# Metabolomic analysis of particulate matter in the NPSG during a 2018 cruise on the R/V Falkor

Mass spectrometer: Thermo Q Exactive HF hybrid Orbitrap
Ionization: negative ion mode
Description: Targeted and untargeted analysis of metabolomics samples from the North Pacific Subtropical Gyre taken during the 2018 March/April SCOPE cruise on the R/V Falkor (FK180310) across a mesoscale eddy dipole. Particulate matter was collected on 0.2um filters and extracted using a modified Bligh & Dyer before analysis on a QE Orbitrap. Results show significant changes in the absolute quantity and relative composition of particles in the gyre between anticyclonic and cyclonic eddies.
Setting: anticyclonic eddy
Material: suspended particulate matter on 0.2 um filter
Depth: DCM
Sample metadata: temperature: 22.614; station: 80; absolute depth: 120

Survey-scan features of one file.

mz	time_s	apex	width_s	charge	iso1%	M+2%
514.994	558	9.2e4	15	3	60	-
730.669	558	9.2e4	10	-	-	-
434.491	558	8.8e4	18	-	-	-
675.003	558	8.7e4	10	-	-	-
783.672	558	8.6e4	8	3	134	-
500.988	558	8.0e4	13	-	-	-
197.807	559	4.3e5	4	-	-	-
164.835	559	2.5e5	8	-	-	-
302.981	559	1.2e5	21	-	-	-
551.995	559	8.8e4	12	-	-	-
786.002	559	8.5e4	11	-	-	-
567.998	559	8.2e4	19	-	-	-
492.487	560	1.1e5	21	-	-	-
801.340	560	9.3e4	9	-	-	-
128.998	561	2.6e5	5	-	-	-
130.995	561	1.6e5	5	-	-	-
692.671	561	1.0e5	17	1	38	-
183.999	561	8.8e4	5	-	-	-
176.952	562	1.0e5	31	-	-	-
319.241	563	1.8e5	60	-	-	-
150.860	564	1.1e5	26	-	-	-
291.210	570	2.0e5	61	-	-	-
162.982	570	1.0e5	43	-	-	-
113.923	572	4.3e5	9	-	-	-
144.991	572	1.6e5	104	-	-	-
84.989	573	3.9e5	79	-	-	-
68.995	573	3.4e5	81	-	-	-
202.860	573	8.1e4	10	-	-	-
198.954	573	2.5e5	6	-	-	-
159.905	573	8.7e4	10	-	-	-
155.910	574	5.1e5	10	1	15	78
212.862	574	1.7e5	8	-	-	-
216.856	574	1.2e5	7	-	-	-
240.790	574	1.2e5	5	-	-	-
122.035	574	9.4e4	8	-	-	-
252.942	574	9.1e4	6	-	-	-
168.916	575	6.3e5	9	-	-	-
228.806	575	6.2e5	5	1	20	28
188.879	575	5.4e5	7	1	23	49
170.913	575	5.3e5	10	-	-	-
186.882	575	4.7e5	7	-	-	-
214.859	575	2.5e5	7	-	-	-
320.732	575	2.1e5	4	-	-	-
172.910	575	1.7e5	9	-	-	-
322.729	575	1.6e5	4	-	-	-
171.914	575	1.2e5	9	-	-	-
187.883	575	1.2e5	7	-	-	-
242.787	575	9.3e4	5	-	-	-
330.919	575	9.0e4	6	-	-	-
321.733	575	9.0e4	4	-	-	-
206.846	576	5.6e5	6	-	-	-
208.843	576	3.7e5	7	1	24	34
204.848	576	3.2e5	8	1	25	-
312.909	576	1.8e5	6	-	-	-
169.917	576	1.6e5	9	-	-	-
204.857	576	1.0e5	8	-	-	-
246.870	576	8.7e4	6	-	-	-
76.990	577	2.9e5	4	-	-	-
184.894	577	2.4e5	9	1	20	92
164.839	577	1.1e5	5	-	-	-
138.920	577	8.3e4	13	-	-	-
132.983	578	4.4e5	4	-	-	-
162.842	578	1.5e5	6	-	-	-
228.904	578	1.1e5	6	-	-	-
226.907	578	1.1e5	8	-	-	-
184.007	578	8.1e4	44	-	-	-
197.808	579	6.6e5	6	-	-	-
195.810	579	5.2e5	6	-	-	-
160.841	579	4.5e5	9	-	-	-
162.838	579	4.5e5	6	-	-	-
93.960	579	3.9e5	25	-	-	-
60.869	579	2.2e5	7	-	-	-
155.058	579	1.5e5	24	-	-	-
210.938	579	1.2e5	15	-	-	-
164.835	579	1.1e5	6	-	-	-
134.894	579	1.1e5	9	-	-	-
120.954	579	1.0e5	38	-	-	-
168.836	580	4.8e5	15	-	-	-
172.830	580	4.3e5	12	-	-	-
152.947	580	4.0e5	25	-	-	-
166.927	580	3.7e5	16	-	-	-
169.833	580	3.1e5	5	-	-	-
199.805	580	2.9e5	6	-	-	-
110.933	580	2.7e5	20	-	-	-
167.836	580	2.7e5	5	-	-	-
174.828	580	1.7e5	7	-	-	-
168.924	580	1.6e5	19	-	-	-
208.941	580	1.5e5	26	-	-	-
171.831	580	1.4e5	6	-	-	-
150.950	581	6.7e5	25	-	-	-
151.950	581	1.9e5	17	-	-	-
163.062	582	3.4e5	4	-	-	-
120.056	582	3.3e5	4	-	-	-
121.051	582	2.9e5	5	-	-	-
171.067	582	2.8e5	4	-	-	-
133.051	582	2.8e5	5	-	-	-
186.078	582	2.2e5	12	-	-	-
84.008	582	1.5e5	73	-	-	-
74.961	582	1.3e5	50	-	-	-
153.948	582	9.1e4	10	-	-	-
